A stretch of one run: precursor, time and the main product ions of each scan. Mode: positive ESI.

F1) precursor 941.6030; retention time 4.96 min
355.259 = 125
363.305 = 82
373.273 = 168
381.313 = 509
382.317 = 135
399.323 = 999
400.328 = 280
417.334 = 985
418.341 = 285
419.341 = 55
435.346 = 44
461.271 = 44
479.248 = 54
479.286 = 214
480.280 = 42
497.293 = 281
498.298 = 63

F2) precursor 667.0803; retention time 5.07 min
95.085 = 54
111.117 = 103
123.120 = 57
133.095 = 43
141.023 = 153
142.040 = 47
174.008 = 47
177.022 = 44
189.167 = 46
197.048 = 43
227.187 = 56
250.972 = 44
253.186 = 44
283.253 = 49
283.302 = 106
301.305 = 108
359.216 = 42
399.303 = 41
415.973 = 49
472.218 = 42
475.280 = 42
488.268 = 52
489.317 = 63
491.286 = 72
493.288 = 68
539.997 = 65
558.009 = 51
621.928 = 57
622.033 = 999
623.010 = 77
623.055 = 61

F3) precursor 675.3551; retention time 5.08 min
162.996 = 64
199.023 = 318
282.069 = 52
323.290 = 999
324.295 = 189
499.325 = 454
500.328 = 126
501.318 = 41
501.339 = 44
675.361 = 80

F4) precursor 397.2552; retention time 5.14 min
95.091 = 43
126.003 = 45
131.083 = 73
131.993 = 48
137.131 = 44
138.045 = 43
139.083 = 60
159.123 = 50
161.132 = 75
171.124 = 56
199.146 = 50
225.138 = 48
227.180 = 43
235.097 = 44
251.172 = 71
253.198 = 56
255.212 = 52
363.307 = 51
395.269 = 58
397.256 = 999

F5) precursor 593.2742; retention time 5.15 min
105.070 = 89
107.088 = 75
109.099 = 63
118.086 = 51
119.995 = 42
131.085 = 47
135.117 = 57
140.070 = 84
141.023 = 75
142.941 = 145
144.941 = 45
150.135 = 43
157.103 = 80
159.122 = 56
161.105 = 58
165.071 = 41
170.039 = 56
187.143 = 52
188.055 = 44
195.143 = 43
215.183 = 47
218.095 = 41
242.151 = 45
243.076 = 56
277.039 = 46
292.185 = 54
293.290 = 43
312.146 = 47
365.317 = 54
381.323 = 75
415.274 = 56
415.331 = 42
577.334 = 50
591.237 = 72
591.309 = 73
593.273 = 999

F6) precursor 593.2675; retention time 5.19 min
109.087 = 45
109.104 = 81
113.097 = 62
131.081 = 42
140.068 = 34
142.940 = 35
161.164 = 32
165.099 = 35
169.035 = 33
173.136 = 32
183.125 = 41
185.125 = 33
187.146 = 34
201.169 = 66
203.154 = 32
223.103 = 34
223.997 = 35
251.178 = 74
253.195 = 51
254.192 = 35
255.199 = 43
295.245 = 48
322.225 = 31
349.258 = 35
349.287 = 60
365.314 = 32
367.294 = 111
379.303 = 69
380.301 = 34
415.292 = 36
417.338 = 41
418.265 = 36
421.306 = 32
590.278 = 40
591.260 = 59
593.274 = 999

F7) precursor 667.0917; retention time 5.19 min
115.054 = 62
130.048 = 87
149.007 = 58
162.016 = 55
165.089 = 125
174.061 = 61
213.093 = 63
251.116 = 52
259.070 = 69
329.142 = 83
333.930 = 61
336.212 = 54
393.953 = 56
395.279 = 54
407.318 = 61
413.118 = 52
414.204 = 54
477.952 = 55
481.135 = 52
487.332 = 63
489.219 = 62
489.335 = 62
540.000 = 95
541.010 = 77
557.999 = 55
589.262 = 55
621.899 = 85
621.949 = 157
622.027 = 999
622.984 = 103
623.039 = 196

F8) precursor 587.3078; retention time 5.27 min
148.008 = 81
190.093 = 44
317.144 = 42
368.353 = 40
409.249 = 49
411.204 = 81
411.270 = 999
411.348 = 43
412.271 = 215
413.314 = 80
418.205 = 46
423.262 = 42
474.320 = 48
491.158 = 58
491.332 = 137
492.340 = 66
509.284 = 61
558.031 = 52
567.214 = 56
569.247 = 54
570.261 = 57
585.384 = 108
585.430 = 117

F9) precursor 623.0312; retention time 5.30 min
125.992 = 54
287.946 = 53
289.940 = 73
290.925 = 64
329.956 = 51
331.954 = 134
333.951 = 61
349.965 = 54
351.960 = 135
352.946 = 40
353.957 = 48
373.966 = 68
393.974 = 275
395.970 = 51
413.973 = 163
415.974 = 152
455.984 = 183
457.992 = 66
475.995 = 223
477.992 = 362
478.998 = 45
540.006 = 999
540.998 = 115
558.018 = 387
559.023 = 60
623.034 = 882

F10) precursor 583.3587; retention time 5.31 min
132.993 = 45
143.086 = 70
147.103 = 53
150.052 = 59
155.052 = 46
163.003 = 65
181.009 = 79
184.089 = 49
187.157 = 70
188.055 = 49
189.017 = 48
192.127 = 68
199.023 = 999
201.030 = 80
217.034 = 448
218.033 = 59
242.988 = 47
297.256 = 46
397.291 = 53
407.324 = 170
480.145 = 49
483.309 = 61
543.273 = 58

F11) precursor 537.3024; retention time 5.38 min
365.319 = 83
384.331 = 36
439.322 = 41
441.265 = 48
441.331 = 408
442.344 = 94
459.344 = 808
460.345 = 172
464.300 = 39
477.350 = 45
537.301 = 999

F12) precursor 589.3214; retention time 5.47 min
95.049 = 53
122.027 = 59
131.078 = 61
140.048 = 71
142.937 = 95
159.106 = 50
161.186 = 66
162.028 = 71
163.137 = 65
171.085 = 60
182.085 = 65
210.008 = 56
219.174 = 81
229.191 = 53
241.008 = 62
257.185 = 56
281.225 = 75
281.252 = 53
317.261 = 65
331.058 = 53
341.254 = 67
365.313 = 65
397.236 = 81
411.279 = 65
412.348 = 56
413.285 = 999
414.282 = 140
415.302 = 107
443.330 = 58
473.306 = 77
491.341 = 93
559.023 = 56
559.701 = 55
569.262 = 59
587.149 = 83
587.255 = 374

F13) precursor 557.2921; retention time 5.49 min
142.943 = 138
165.089 = 46
365.324 = 44
381.260 = 999
382.197 = 52
382.267 = 289
383.258 = 97
457.338 = 70
475.269 = 56
475.301 = 57
475.358 = 66
476.358 = 41
555.219 = 62
555.273 = 96
557.288 = 170

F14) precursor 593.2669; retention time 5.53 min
126.138 = 65
135.117 = 56
140.035 = 52
142.935 = 157
152.037 = 47
154.049 = 53
182.104 = 47
191.192 = 77
197.139 = 51
198.985 = 48
199.023 = 52
200.049 = 47
217.052 = 51
220.105 = 50
225.070 = 47
243.069 = 83
247.255 = 56
283.241 = 54
289.030 = 60
344.204 = 48
367.331 = 91
415.293 = 56
415.325 = 61
422.977 = 59
555.269 = 149
556.277 = 58
573.250 = 80
573.286 = 112
593.268 = 999

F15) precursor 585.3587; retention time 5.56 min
96.992 = 108
121.071 = 113
145.093 = 147
155.099 = 189
159.111 = 117
163.157 = 125
169.088 = 137
171.055 = 103
177.094 = 109
181.008 = 116
183.107 = 114
183.966 = 109
199.016 = 207
210.035 = 106
215.186 = 157
241.026 = 123
264.085 = 117
265.021 = 116
279.078 = 111
285.948 = 120
321.266 = 120
371.250 = 205
371.287 = 316
372.302 = 170
378.206 = 113
409.233 = 131
409.320 = 999
410.326 = 237
430.115 = 102
441.357 = 103
558.009 = 144
566.259 = 117
582.346 = 287
583.292 = 117
583.352 = 140
585.358 = 154

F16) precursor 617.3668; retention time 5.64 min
129.073 = 57
131.087 = 61
159.117 = 100
165.055 = 83
183.116 = 59
199.023 = 276
217.033 = 271
243.050 = 139
255.208 = 59
257.185 = 57
274.874 = 57
293.150 = 66
326.133 = 57
329.957 = 71
331.932 = 78
351.954 = 99
413.984 = 67
415.978 = 59
439.243 = 77
439.293 = 72
440.325 = 63
441.250 = 105
441.333 = 999
442.268 = 75
442.333 = 231
443.346 = 533
444.356 = 120
455.991 = 94
459.322 = 97
460.348 = 97
462.353 = 67
475.991 = 131
477.989 = 163
540.008 = 376
558.006 = 229
617.366 = 329

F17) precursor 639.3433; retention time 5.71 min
107.090 = 49
121.100 = 114
130.050 = 200
135.115 = 51
140.015 = 52
149.038 = 117
149.128 = 67
165.091 = 679
166.096 = 158
173.057 = 116
177.034 = 999
178.019 = 88
179.033 = 58
181.056 = 90
185.041 = 262
195.033 = 58
205.120 = 68
213.037 = 75
225.033 = 51
229.032 = 82
231.039 = 100
242.064 = 106
243.044 = 592
245.041 = 61
246.050 = 69
259.039 = 53
274.049 = 565
275.051 = 212
276.045 = 49
288.059 = 107
306.075 = 183
314.047 = 71
332.054 = 395
333.055 = 121
349.077 = 170
427.362 = 56

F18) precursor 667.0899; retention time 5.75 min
230.236 = 49
242.907 = 66
482.262 = 42
486.256 = 47
489.206 = 43
589.383 = 53
590.433 = 64
621.904 = 50
621.954 = 146
622.033 = 999
623.027 = 177
624.055 = 70

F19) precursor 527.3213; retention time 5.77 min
149.133 = 41
164.923 = 47
165.096 = 89
199.003 = 52
199.025 = 102
203.110 = 40
217.041 = 41
253.064 = 45
253.990 = 44
257.173 = 45
271.240 = 46
295.176 = 40
333.274 = 42
351.157 = 41
351.230 = 134
351.288 = 999
352.244 = 62
352.286 = 189
353.250 = 44
359.276 = 43
418.006 = 44
443.304 = 56

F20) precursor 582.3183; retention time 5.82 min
120.014 = 204
120.996 = 41
130.052 = 90
138.024 = 120
140.016 = 57
147.118 = 44
154.055 = 46
158.029 = 224
165.094 = 72
173.063 = 72
174.060 = 58
186.023 = 999
187.018 = 41
188.019 = 55
199.072 = 47
203.049 = 187
204.034 = 158
231.038 = 61
247.040 = 152
248.040 = 43
249.055 = 97
275.034 = 542
276.037 = 95
292.057 = 84

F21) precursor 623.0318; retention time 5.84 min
165.090 = 45
247.931 = 40
287.956 = 55
289.943 = 75
290.929 = 57
311.948 = 46
329.955 = 48
331.955 = 138
333.948 = 72
349.960 = 42
351.962 = 104
353.955 = 72
373.961 = 57
391.970 = 46
393.970 = 260
413.974 = 145
415.971 = 172
455.915 = 40
455.983 = 223
457.981 = 62
475.994 = 234
477.988 = 436
478.978 = 69
495.997 = 41
539.887 = 56
540.005 = 999
541.015 = 126
558.017 = 324
559.015 = 46
623.029 = 981

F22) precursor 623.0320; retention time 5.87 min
125.992 = 42
269.935 = 62
289.945 = 95
291.940 = 72
321.239 = 59
329.954 = 56
331.952 = 136
351.960 = 114
353.956 = 68
373.964 = 59
391.969 = 48
393.971 = 222
413.974 = 168
415.971 = 125
455.986 = 182
457.984 = 72
475.999 = 262
477.991 = 440
478.986 = 45
540.006 = 999
541.014 = 123
558.019 = 306
559.017 = 45
623.031 = 814

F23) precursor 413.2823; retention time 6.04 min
107.086 = 47
131.088 = 104
145.089 = 43
175.158 = 47
177.130 = 49
195.118 = 68
211.156 = 49
213.160 = 61
215.157 = 51
249.178 = 42
285.232 = 46
293.224 = 54
314.125 = 44
413.286 = 999

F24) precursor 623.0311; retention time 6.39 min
269.939 = 51
289.942 = 106
290.924 = 77
292.923 = 40
311.948 = 45
329.965 = 45
331.954 = 183
333.953 = 52
351.961 = 108
353.961 = 57
373.963 = 71
393.970 = 246
411.978 = 44
413.976 = 151
415.969 = 159
455.989 = 190
457.984 = 109
475.991 = 214
476.989 = 45
477.987 = 375
478.973 = 50
540.009 = 999
541.010 = 121
558.017 = 353
623.033 = 898

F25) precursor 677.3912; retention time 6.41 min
501.236 = 56
501.354 = 999
502.359 = 350
503.344 = 45
677.385 = 144

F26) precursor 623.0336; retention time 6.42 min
125.996 = 44
165.088 = 40
248.982 = 47
269.937 = 43
274.930 = 43
287.949 = 43
289.943 = 53
290.927 = 76
291.942 = 57
309.954 = 55
329.961 = 70
331.953 = 148
333.948 = 51
351.960 = 99
352.941 = 53
353.961 = 86
373.963 = 59
391.980 = 47
393.971 = 248
395.966 = 50
413.976 = 146
414.969 = 42
415.971 = 157
416.967 = 42
455.985 = 223
457.984 = 55
475.994 = 212
477.991 = 381
478.985 = 61
540.007 = 999
541.007 = 140
558.017 = 353
559.018 = 41
623.032 = 935

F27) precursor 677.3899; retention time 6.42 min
501.353 = 999
502.355 = 291
503.363 = 59
677.385 = 111

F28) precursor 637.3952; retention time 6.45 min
111.120 = 60
139.080 = 50
141.020 = 133
149.102 = 57
159.033 = 63
163.111 = 50
165.051 = 44
165.093 = 999
166.093 = 101
175.121 = 52
177.092 = 165
178.095 = 69
179.052 = 41
191.101 = 64
203.109 = 131
203.148 = 60
205.125 = 154
217.123 = 48
219.138 = 59
226.959 = 41
231.135 = 45
233.156 = 48
275.209 = 42
345.242 = 45
417.346 = 48
427.322 = 47
427.360 = 60
428.369 = 55
443.342 = 70
445.312 = 48
445.377 = 121
446.375 = 84
461.357 = 42
462.367 = 54
620.391 = 47

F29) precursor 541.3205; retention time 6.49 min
109.098 = 77
137.128 = 44
139.077 = 53
149.092 = 60
151.073 = 48
163.113 = 136
165.093 = 999
166.096 = 54
171.117 = 41
175.110 = 57
177.090 = 140
191.110 = 96
203.117 = 63
203.146 = 51
205.121 = 175
219.143 = 119
415.342 = 41
425.343 = 65
443.290 = 45
443.340 = 235
444.356 = 77
471.350 = 73

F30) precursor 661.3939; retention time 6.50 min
485.229 = 41
485.358 = 999
486.364 = 370
487.366 = 80
603.294 = 101
661.387 = 87

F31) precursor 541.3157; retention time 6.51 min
97.099 = 77
111.118 = 47
134.991 = 45
149.098 = 103
149.135 = 90
163.113 = 149
165.092 = 999
166.094 = 125
175.108 = 56
177.093 = 137
191.106 = 140
192.117 = 71
200.950 = 62
203.112 = 52
205.123 = 133
206.121 = 73
219.142 = 100
243.172 = 54
262.893 = 57
314.179 = 47
378.322 = 45
380.323 = 45
415.356 = 48
425.322 = 57
426.277 = 64
443.358 = 265
465.357 = 50
471.318 = 95

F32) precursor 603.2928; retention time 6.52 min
104.970 = 80
133.074 = 118
135.004 = 110
142.939 = 768
144.939 = 104
147.987 = 151
165.093 = 83
171.154 = 85
177.091 = 92
217.038 = 85
256.088 = 89
283.061 = 85
469.238 = 80
483.337 = 240
578.756 = 83
603.295 = 999

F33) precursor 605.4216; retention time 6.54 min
135.122 = 33
142.946 = 54
148.001 = 45
181.005 = 34
184.075 = 93
199.014 = 93
200.951 = 42
205.090 = 34
206.095 = 31
213.145 = 37
217.039 = 74
262.922 = 44
386.349 = 35
441.285 = 32
471.323 = 34
603.259 = 86
603.292 = 110
605.428 = 999

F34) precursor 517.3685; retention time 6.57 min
129.995 = 48
135.009 = 40
164.920 = 80
248.967 = 42
502.963 = 40
517.365 = 999

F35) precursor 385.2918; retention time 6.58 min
129.045 = 51
130.067 = 55
145.104 = 110
157.103 = 55
200.960 = 51
217.194 = 51
255.214 = 51
368.321 = 63
383.287 = 77
385.289 = 999

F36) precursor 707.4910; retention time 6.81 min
184.024 = 41
184.073 = 999
185.076 = 89
593.275 = 59
707.493 = 454

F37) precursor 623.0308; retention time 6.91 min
125.991 = 44
165.090 = 100
245.938 = 60
267.943 = 43
269.940 = 41
287.939 = 42
289.942 = 75
290.924 = 49
291.935 = 49
331.951 = 164
351.964 = 93
352.947 = 64
353.954 = 102
373.958 = 47
393.969 = 278
395.971 = 44
413.977 = 151
415.968 = 151
416.957 = 45
455.991 = 206
457.974 = 69
475.990 = 252
477.988 = 367
478.979 = 71
540.007 = 999
541.007 = 93
558.017 = 356
559.019 = 68
620.435 = 51
623.034 = 814

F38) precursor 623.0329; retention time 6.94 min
165.088 = 49
269.942 = 90
287.942 = 43
289.941 = 58
290.924 = 68
292.920 = 40
329.956 = 44
331.951 = 110
333.953 = 73
351.960 = 94
352.949 = 51
393.970 = 214
395.958 = 56
411.983 = 57
413.974 = 145
415.974 = 141
455.984 = 189
457.985 = 58
475.993 = 180
477.989 = 409
478.991 = 63
494.002 = 40
540.004 = 999
540.999 = 119
558.019 = 244
623.034 = 869

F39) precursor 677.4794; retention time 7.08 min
133.088 = 34
184.074 = 205
200.954 = 182
219.176 = 33
226.954 = 75
252.224 = 33
265.272 = 34
344.892 = 35
473.244 = 43
677.483 = 999

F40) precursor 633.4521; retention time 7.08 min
142.937 = 48
158.965 = 78
176.967 = 27
184.072 = 164
226.924 = 59
226.948 = 51
265.279 = 25
295.888 = 24
336.956 = 28
346.893 = 22
447.148 = 23
455.342 = 59
460.368 = 23
633.454 = 999

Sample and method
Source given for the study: animalia
Acquired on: maXis
Preparation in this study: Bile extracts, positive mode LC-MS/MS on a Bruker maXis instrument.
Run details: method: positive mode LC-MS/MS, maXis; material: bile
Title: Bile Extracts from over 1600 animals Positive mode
